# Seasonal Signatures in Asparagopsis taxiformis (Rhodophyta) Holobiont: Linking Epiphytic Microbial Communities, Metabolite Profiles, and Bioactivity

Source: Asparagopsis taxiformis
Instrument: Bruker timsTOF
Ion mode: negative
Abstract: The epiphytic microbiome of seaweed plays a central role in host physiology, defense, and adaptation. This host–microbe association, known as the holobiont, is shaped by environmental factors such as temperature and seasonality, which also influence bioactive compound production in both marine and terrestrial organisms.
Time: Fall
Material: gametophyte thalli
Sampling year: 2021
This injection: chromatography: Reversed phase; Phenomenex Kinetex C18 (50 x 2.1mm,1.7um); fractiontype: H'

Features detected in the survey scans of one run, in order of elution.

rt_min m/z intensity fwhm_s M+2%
0.41 178.8443 4.7e4 4 -
0.41 180.8422 4.5e4 4 -
0.43 219.0149 1.9e4 5 -
0.43 300.6837 6.2e3 9 -
0.43 250.7396 5.4e3 11 -
0.47 253.0931 5.2e5 13 -
0.47 141.0170 2.6e5 7 -
0.47 286.7313 1.5e5 7 -
0.47 284.7334 1.5e5 7 -
0.47 264.7368 1.2e5 6 -
0.47 262.7388 1.1e5 6 -
0.47 160.9220 1.1e5 7 -
0.47 162.9200 1.1e5 7 -
0.47 388.6394 1.0e5 6 -
0.47 245.8083 7.9e4 6 -
0.47 386.6414 6.7e4 6 -
0.47 138.8752 6.4e4 9 -
0.47 390.6374 6.4e4 6 -
0.47 160.8431 5.5e4 7 -
0.47 490.5475 5.3e4 6 -
0.47 282.7355 5.3e4 7 -
0.47 136.8776 4.9e4 7 -
0.47 266.7346 4.9e4 6 -
0.47 288.7293 4.9e4 7 -
0.47 492.5457 4.7e4 6 -
0.47 247.8061 4.6e4 6 -
0.47 223.0202 4.2e4 6 -
0.47 243.8103 4.0e4 6 -
0.47 313.1146 3.8e4 13 -
0.47 177.8696 3.6e4 9 -
0.47 260.7408 3.6e4 7 -
0.47 218.7891 3.4e4 6 -
0.47 279.7780 3.3e4 9 -
0.47 281.7761 3.3e4 9 -
0.47 162.8410 2.6e4 6 -
0.47 220.7869 2.6e4 7 -
0.47 158.8452 2.6e4 7 -
0.47 276.8205 2.5e4 5 -
0.47 494.5435 2.4e4 6 -
0.47 488.5496 2.4e4 6 -
0.47 274.8225 2.4e4 7 -
0.47 244.9231 2.3e4 6 -
0.47 366.6446 2.2e4 7 -
0.47 240.7838 2.2e4 6 -
0.47 242.9252 2.1e4 6 -
0.47 296.6880 2.1e4 7 -
0.47 175.8716 1.9e4 11 -
0.47 518.8376 1.9e4 6 -
0.47 516.8393 1.9e4 6 -
0.47 116.9725 1.9e4 6 -
0.47 179.8676 1.8e4 11 -
0.47 384.6433 1.8e4 6 -
0.47 199.9928 1.7e4 6 -
0.47 294.6896 1.6e4 7 -
0.47 368.6427 1.6e4 7 -
0.47 470.5511 1.5e4 6 -
0.47 201.9908 1.5e4 6 -
0.47 305.0237 1.5e4 6 -
0.47 446.5976 1.5e4 6 -
0.47 216.7913 1.5e4 6 -
0.47 364.6470 1.4e4 6 -
0.47 242.7815 1.4e4 7 -
0.47 298.6863 1.3e4 11 -
0.47 378.7292 1.2e4 6 -
0.47 324.9282 1.1e4 7 -
0.47 201.0046 9.0e3 9 -
0.47 340.8958 8.6e3 9 -
0.47 365.0319 7.7e3 9 -
0.47 178.9784 7.6e3 11 -
0.47 222.7841 7.1e3 7 -
0.47 228.8976 6.0e3 7 -
0.47 386.9348 5.6e3 7 -
0.47 226.9000 5.6e3 7 -
0.47 146.9062 5.4e3 11 -
0.47 148.9043 5.2e3 11 -
0.47 292.6910 5.0e3 9 -
0.50 182.8250 8.0e5 7 -
0.50 180.8271 4.3e5 7 -
0.50 184.8229 4.1e5 7 -
0.50 333.0194 1.3e5 9 99
0.50 436.9250 9.8e4 7 -
0.50 242.8337 6.8e4 9 55
0.50 124.9915 6.1e4 11 -
0.50 438.9228 4.7e4 7 -
0.50 434.9271 4.6e4 7 -
0.50 318.7413 3.5e4 5 -
0.50 320.7393 3.4e4 7 -
0.50 240.8357 3.1e4 9 -
0.50 110.9758 3.0e4 7 -
0.50 289.0699 2.9e4 9 -
0.50 163.8965 2.8e4 7 -
0.50 165.8945 2.6e4 7 -
0.50 384.8452 2.4e4 11 -
0.50 198.8840 1.8e4 9 -
0.50 392.9753 1.6e4 7 -
0.50 386.8435 1.6e4 11 -
0.50 381.0055 1.5e4 9 -
0.50 322.7374 1.4e4 7 -
0.50 196.8862 1.4e4 9 -
0.50 691.0243 1.4e4 7 -
0.50 211.8828 1.3e4 7 -
0.50 390.9768 1.2e4 7 -
0.50 247.9793 1.2e4 9 -
0.50 210.0080 1.2e4 5 -
0.50 400.6523 1.2e4 7 -
0.50 304.9320 1.1e4 11 -
0.50 302.9340 9.8e3 11 -
0.50 298.9415 9.4e3 9 -
0.50 402.6499 8.8e3 7 -
0.50 291.0674 8.7e3 9 -
0.50 499.0893 7.3e3 7 -
0.50 103.0037 7.1e3 9 -
0.50 200.8813 7.0e3 9 -
0.50 344.7430 6.6e3 7 -
0.50 346.7401 6.0e3 7 -
0.50 404.7500 5.6e3 7 -
0.50 468.9371 5.3e3 5 -
0.50 406.7488 5.2e3 7 -
0.50 384.9374 4.8e3 9 -
0.50 460.8939 4.8e3 7 -
0.50 518.9956 4.7e3 7 -
0.50 447.0349 4.5e3 9 -
0.50 520.9933 4.5e3 7 -
0.50 298.8053 4.4e3 7 -
0.50 246.8292 4.3e3 7 -
0.50 507.1933 4.1e3 9 -
0.53 172.8431 3.6e6 7 48
0.53 126.9050 2.4e6 9 -
0.53 170.8450 1.8e6 7 -
0.53 218.8312 1.2e6 7 -
0.53 220.8293 8.8e5 7 -
0.53 216.8330 6.6e5 7 -
0.53 214.8351 3.4e5 7 -
0.53 228.8134 2.0e5 9 -
0.53 230.8113 1.9e5 9 -
0.53 264.8193 1.9e5 5 -
0.53 262.8214 1.8e5 7 -
0.53 128.8933 1.4e5 7 -
0.53 266.8180 4.7e4 5 -
0.53 130.8906 3.5e4 7 -
0.53 283.0290 2.7e4 13 17
0.53 417.0867 1.8e4 11 15
0.53 356.9875 1.7e4 9 -
0.53 354.9897 1.6e4 9 -
0.53 332.7201 1.2e4 7 -
0.53 216.0878 1.2e4 5 -
0.53 300.9392 9.7e3 9 -
0.53 310.8085 9.4e3 7 -
0.53 121.0297 8.3e3 5 -
0.53 358.8444 8.1e3 7 -
0.53 290.8199 8.0e3 7 -
0.53 101.0608 7.9e3 9 -
0.53 398.6547 7.6e3 7 -
0.53 288.8223 7.3e3 7 -
0.53 458.8956 7.2e3 9 -
0.53 120.9096 6.9e3 11 -
0.53 438.9894 6.9e3 11 -
0.53 297.1197 6.8e3 9 -
0.53 118.9115 6.5e3 13 -
0.53 334.7181 6.5e3 9 -
0.53 436.9913 6.3e3 11 -
0.53 330.7221 6.2e3 7 -
0.53 346.9270 5.5e3 16 -
0.53 322.8083 4.9e3 7 -
0.53 436.6255 4.5e3 7 -
0.53 434.6275 4.4e3 7 -
0.53 520.9083 4.4e3 7 -
0.53 356.8460 4.3e3 7 -
0.53 559.0955 4.1e3 7 -
0.56 276.7994 2.7e5 18 -
0.56 222.9287 4.7e4 11 14
0.56 220.9307 4.3e4 11 -
0.56 335.0840 4.1e4 11 18
0.56 364.9404 2.3e4 11 30
0.56 362.9424 2.0e4 11 -
0.56 176.9812 1.4e4 11 -
0.56 310.7250 1.1e4 9 -
0.56 208.9098 1.1e4 9 -
0.56 342.8346 9.4e3 7 -
0.56 344.8321 8.1e3 11 -
0.56 200.8232 7.8e3 9 -
0.56 477.0958 7.3e3 9 -
0.56 170.9787 7.0e3 13 -
0.56 312.7231 6.8e3 7 -
0.56 425.0407 6.1e3 9 -
0.56 340.8371 5.5e3 7 -
0.56 202.8210 5.1e3 7 -
0.56 206.9135 5.0e3 11 -
0.56 318.9935 4.9e3 9 -
0.56 499.0017 4.8e3 9 -
0.56 142.9173 4.2e3 13 -
0.56 299.0984 4.2e3 13 -
0.56 507.0431 4.1e3 11 -
0.56 446.9439 4.1e3 7 -
0.59 343.0373 8.7e4 11 35
0.59 344.6747 1.3e4 11 -
0.59 322.9297 1.1e4 7 -
0.59 320.9322 9.0e3 7 -
0.59 346.6721 8.4e3 11 -
0.59 342.6763 8.0e3 11 -
